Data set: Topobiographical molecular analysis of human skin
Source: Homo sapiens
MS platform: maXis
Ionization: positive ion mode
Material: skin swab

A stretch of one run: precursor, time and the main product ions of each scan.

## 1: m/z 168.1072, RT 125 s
mz,intensity
109.0673,18
111.0061,24
117.0918,19
121.0551,12
123.0487,12
131.1066,28
132.1107,20
141.0571,25
149.1172,100
150.1225,16

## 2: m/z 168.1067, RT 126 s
mz,intensity
112.0442,8
117.0913,20
123.0449,9
123.0795,14
126.0350,10
130.9797,11
131.1058,38
142.0557,10
149.1173,100
150.1202,10

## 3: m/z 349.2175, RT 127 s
mz,intensity
95.0118,8
110.0390,15
125.0586,26
139.0397,13
153.0540,25
155.0691,9
170.0573,7
185.0816,100
186.0842,25
328.1656,7

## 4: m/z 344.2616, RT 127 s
mz,intensity
105.0330,47
110.0377,12
133.0863,24
139.0360,17
153.0555,20
163.0751,100
164.0796,21
177.1131,18
185.0809,72
327.1993,59

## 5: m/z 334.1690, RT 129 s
mz,intensity
105.0335,29
137.0574,17
149.0596,100
150.0591,13
167.0699,25
169.0667,8
188.0708,25
201.1220,11
227.0978,9
289.0568,11

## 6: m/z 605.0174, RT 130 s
mz,intensity
261.1139,27
267.1258,28
365.1358,100
366.1425,50
422.2027,30
433.2013,26
485.7306,26
486.2697,31
512.2567,23
602.3393,26

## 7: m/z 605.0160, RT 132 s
mz,intensity
227.1111,25
251.1254,28
259.1022,28
365.1330,100
366.1300,30
375.1536,25
445.1505,38
450.7089,26
471.2702,31
599.9652,26

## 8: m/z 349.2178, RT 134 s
mz,intensity
125.0582,15
139.0396,16
153.0520,15
185.0815,100
186.0847,14
187.0844,9
211.0718,11
284.1864,10
314.2009,9
327.1617,9

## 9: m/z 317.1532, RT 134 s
mz,intensity
105.0328,33
149.0598,100
150.0625,24
167.0708,13
185.0792,15
194.0560,44
197.0809,33
209.0815,27
227.0887,31
263.0922,24

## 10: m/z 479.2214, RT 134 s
mz,intensity
182.0593,23
185.0808,61
197.0803,29
209.0803,65
221.0794,24
227.0918,100
263.0899,34
281.0999,89
299.1158,32
311.1111,23

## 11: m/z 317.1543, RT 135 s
mz,intensity
105.0327,17
149.0606,100
150.0621,16
185.0797,19
194.0608,38
197.0806,42
209.0805,60
227.0918,40
263.0901,32
281.1020,24

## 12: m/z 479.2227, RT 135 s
mz,intensity
133.0500,36
185.0806,97
209.0814,100
227.0915,90
251.0908,24
251.1240,29
281.1019,65
299.1125,29
311.1119,25
317.1217,24

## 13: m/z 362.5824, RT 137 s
mz,intensity
105.0337,44
129.1023,14
143.1176,23
163.0750,100
164.0752,12
171.1095,14
175.0831,7
186.1193,8
326.1014,7
342.2019,9

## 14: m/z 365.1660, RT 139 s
mz,intensity
111.1129,18
137.0346,19
151.1175,19
160.9913,18
212.0862,21
218.1220,20
225.0411,19
243.0943,22
348.1214,19
363.1633,100

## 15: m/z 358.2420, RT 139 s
mz,intensity
105.0342,50
123.0376,9
163.0748,100
164.0774,14
169.0641,15
201.1236,8
215.1401,10
229.1194,9
324.6741,9
341.1784,10

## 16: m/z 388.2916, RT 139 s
mz,intensity
133.0853,41
149.0966,16
177.1147,23
207.1375,61
208.1399,13
221.1415,15
265.1655,16
327.2026,21
371.2283,100
372.2316,35

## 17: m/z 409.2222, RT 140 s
mz,intensity
124.0365,64
168.0214,83
209.1001,78
225.0443,89
250.0715,100
268.0804,86
321.0662,67
325.1188,81
391.0850,75
391.2344,78

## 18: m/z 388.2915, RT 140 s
mz,intensity
95.0844,5
113.0592,5
133.0856,28
149.0958,6
177.1124,23
207.1380,21
221.1367,11
283.1770,6
371.2283,100
372.2314,20

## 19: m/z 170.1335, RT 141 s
mz,intensity
99.9530,8
107.0845,10
123.0772,19
125.0945,25
126.0887,10
131.0526,9
152.1062,100
156.1030,18
160.0720,10
167.9880,9

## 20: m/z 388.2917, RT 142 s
mz,intensity
133.0865,41
134.0901,11
149.0946,9
177.1116,24
207.1384,28
221.1378,17
265.1651,9
327.1984,13
371.2278,100
372.2322,18

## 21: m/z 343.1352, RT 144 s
mz,intensity
105.0329,42
111.1150,6
149.0982,6
163.0744,100
164.0775,17
181.0504,18
207.0409,6
325.0949,6
340.2588,9
341.2670,8

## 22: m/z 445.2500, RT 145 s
mz,intensity
147.0792,3
159.1173,3
175.0759,3
193.0854,3
229.1228,4
247.1322,19
248.1374,4
265.1436,100
266.1470,17
267.1478,3

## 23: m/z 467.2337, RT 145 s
mz,intensity
145.0572,74
167.0733,62
231.1032,64
257.1315,64
271.0885,62
281.1369,86
283.1493,90
287.1427,100
336.2283,71
404.8231,76

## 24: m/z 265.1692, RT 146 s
mz,intensity
147.0804,40
159.0798,40
175.0805,28
187.1148,45
193.0851,100
201.1323,40
217.1215,35
229.1187,38
231.1135,56
249.1112,55

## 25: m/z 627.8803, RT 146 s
mz,intensity
110.0725,26
221.0735,33
283.1494,100
284.1584,39
298.1454,34
366.1387,50
390.2268,47
411.7036,31
480.2149,40
579.2930,30

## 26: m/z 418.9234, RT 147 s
mz,intensity
106.0490,100
110.0715,71
221.0767,48
253.0972,79
352.1570,93
383.8734,51
384.2083,55
412.8777,86
413.2152,77
417.1967,67

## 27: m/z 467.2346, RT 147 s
mz,intensity
139.0512,100
151.0393,52
181.0523,50
247.1275,68
264.1252,50
271.1276,50
281.1310,86
284.0536,50
324.9966,52
449.2582,52

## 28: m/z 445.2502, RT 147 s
mz,intensity
111.0424,3
193.0861,3
217.1204,3
218.1234,3
229.1210,3
235.1334,4
247.1339,17
248.1359,4
265.1433,100
266.1468,13

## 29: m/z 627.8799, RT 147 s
mz,intensity
133.0607,26
209.1315,31
265.1378,46
266.1516,33
283.1501,100
284.1511,48
337.1014,51
365.1343,42
366.1425,45
464.1811,33

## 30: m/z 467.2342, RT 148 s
mz,intensity
185.0791,87
193.0519,81
207.0722,87
271.0588,94
293.0488,81
307.1123,100
315.0523,81
436.6715,97
464.2419,87
465.2265,84

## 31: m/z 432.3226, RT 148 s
mz,intensity
133.0859,32
177.1111,31
178.1157,6
221.1370,11
283.1761,7
303.0845,5
327.2047,11
415.2536,100
416.2578,22
417.2645,7

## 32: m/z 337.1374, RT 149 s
mz,intensity
91.0508,57
163.0563,64
228.0665,57
230.1309,60
250.0742,74
257.1250,64
282.1554,57
334.2151,67
335.1490,88
335.2165,100

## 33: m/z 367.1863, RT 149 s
mz,intensity
98.9753,4
121.0401,3
152.0427,3
205.0915,3
220.0760,3
243.1007,6
286.1233,3
349.1405,7
350.1457,3
365.1367,100

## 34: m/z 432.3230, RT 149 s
mz,intensity
133.0861,37
177.1109,26
221.1396,11
265.1613,5
309.1914,6
327.1979,10
371.2320,8
415.2537,100
416.2558,28
417.2605,5

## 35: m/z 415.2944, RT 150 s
mz,intensity
133.0856,100
135.0473,10
155.1127,10
177.1126,26
178.1131,14
181.0817,11
185.0758,11
221.1388,13
235.0672,8
270.0896,9

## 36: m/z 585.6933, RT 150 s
mz,intensity
129.1001,100
186.1225,77
199.0745,75
221.0770,77
244.1021,87
355.1302,87
480.2094,71
504.2705,79
583.2122,69
583.7717,71

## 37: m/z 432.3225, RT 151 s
mz,intensity
133.0859,39
177.1115,24
221.1381,10
265.1652,5
309.1909,6
327.2033,6
371.2292,5
415.2532,100
416.2583,28
417.2587,7

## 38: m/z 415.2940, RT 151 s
mz,intensity
133.0855,100
134.0896,10
177.1111,51
178.1153,11
188.0192,8
221.1376,24
235.0733,8
327.2053,22
328.1995,8
372.2317,12

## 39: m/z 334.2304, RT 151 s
mz,intensity
105.0348,27
149.0605,100
150.0625,28
160.1341,97
175.0681,18
215.1288,27
216.1328,13
242.1460,14
247.1668,41
316.1831,27

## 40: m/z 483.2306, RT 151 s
mz,intensity
122.0362,40
123.0442,35
137.0583,100
167.0717,33
184.0852,24
254.0926,32
297.1147,35
315.1265,51
333.0909,29
338.1046,28

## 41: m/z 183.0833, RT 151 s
mz,intensity
95.0513,14
95.0842,10
123.0447,100
125.0228,16
125.0682,10
140.0467,21
155.0705,46
171.0631,9
181.0526,14
181.0861,11

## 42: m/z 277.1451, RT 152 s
mz,intensity
103.0543,29
104.0570,15
105.0695,12
119.0816,10
120.0811,100
121.0852,11
166.0843,79
167.0885,13
231.1134,50
232.1202,12

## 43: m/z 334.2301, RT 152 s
mz,intensity
105.0336,44
147.0770,16
149.0600,100
150.0642,25
160.1317,30
161.1381,13
201.1163,15
298.2060,18
316.1844,18
318.1194,12

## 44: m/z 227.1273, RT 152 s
mz,intensity
123.1164,24
139.0528,20
149.0622,28
161.0972,21
181.0373,20
207.0989,18
207.1400,16
209.1529,18
225.1099,100
225.1437,19

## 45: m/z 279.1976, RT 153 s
mz,intensity
93.0710,10
103.0540,31
120.0806,100
121.0843,12
166.0861,21
167.0886,11
231.1129,21
258.0772,9
262.1386,9
277.0969,14

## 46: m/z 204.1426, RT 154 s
mz,intensity
132.1029,12
141.0858,5
143.1066,28
158.1176,100
159.1185,10
161.0897,5
179.0036,5
181.0613,7
190.0648,5
202.1815,10

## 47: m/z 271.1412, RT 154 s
mz,intensity
120.0828,34
134.0487,28
139.1107,31
151.0735,29
152.0636,46
202.1052,44
215.1182,29
229.0172,45
247.0232,100
249.0566,47

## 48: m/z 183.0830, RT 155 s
mz,intensity
95.0488,18
97.9677,5
123.0438,100
124.0478,8
140.0464,24
153.0545,8
155.0696,44
156.0747,6
170.0587,10
181.0843,6

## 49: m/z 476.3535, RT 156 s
mz,intensity
133.0862,18
177.1130,21
221.1382,7
265.1649,9
309.1920,3
327.2003,4
415.2541,4
459.2801,100
460.2849,21
461.2852,6

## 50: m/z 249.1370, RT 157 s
mz,intensity
115.0561,68
128.0623,42
129.0672,49
141.0691,49
159.0803,40
161.0595,25
187.0749,100
189.0900,34
227.1023,26
231.1015,59

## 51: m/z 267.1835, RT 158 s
mz,intensity
115.0543,10
116.0612,5
117.0707,5
144.0564,5
173.0585,5
187.0765,12
207.0981,5
249.1120,100
250.1145,17
265.1433,10

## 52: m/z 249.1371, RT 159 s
mz,intensity
115.0552,88
116.0611,65
128.0626,100
129.0719,73
131.0451,61
141.0686,46
159.0804,58
171.0460,47
187.0756,95
231.1012,53

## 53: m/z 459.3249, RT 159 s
mz,intensity
133.0864,100
175.0948,12
177.1122,62
213.0948,14
221.1377,41
249.1056,13
309.1859,11
327.1972,19
371.2322,17
441.2626,12

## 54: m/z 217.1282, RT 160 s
mz,intensity
111.0452,29
129.0693,23
141.0733,29
145.0691,22
155.0696,80
157.0658,32
173.0800,60
174.0837,25
189.0896,100
201.0927,49

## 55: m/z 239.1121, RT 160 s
mz,intensity
109.0694,37
128.0642,55
129.0681,46
146.0718,46
187.0698,35
189.0925,99
190.0894,40
219.0684,43
219.1027,100
220.1051,55

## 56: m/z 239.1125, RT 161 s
mz,intensity
97.0660,16
105.0348,22
123.0993,17
159.0799,35
187.0736,19
189.0922,19
209.0769,17
219.1010,100
220.1060,25
223.1333,25

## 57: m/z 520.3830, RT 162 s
mz,intensity
133.0859,25
177.1112,21
219.1021,22
221.1393,7
265.1635,11
309.1905,8
459.2734,8
503.3060,100
504.3098,24
505.3100,8

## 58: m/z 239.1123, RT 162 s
mz,intensity
95.0842,41
105.0357,89
125.0971,46
141.0953,46
163.0721,100
165.0860,45
177.1242,45
201.0928,48
219.0974,64
221.1199,45

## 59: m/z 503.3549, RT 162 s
mz,intensity
131.0691,10
133.0845,100
175.0930,9
177.1109,74
221.1360,28
239.1447,9
265.1662,8
353.2096,9
415.2582,14
459.2762,36

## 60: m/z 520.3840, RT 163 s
mz,intensity
133.0856,24
177.1125,20
221.1384,9
265.1631,3
283.1756,4
309.1912,5
415.2589,4
503.3061,100
504.3098,30
505.3111,5
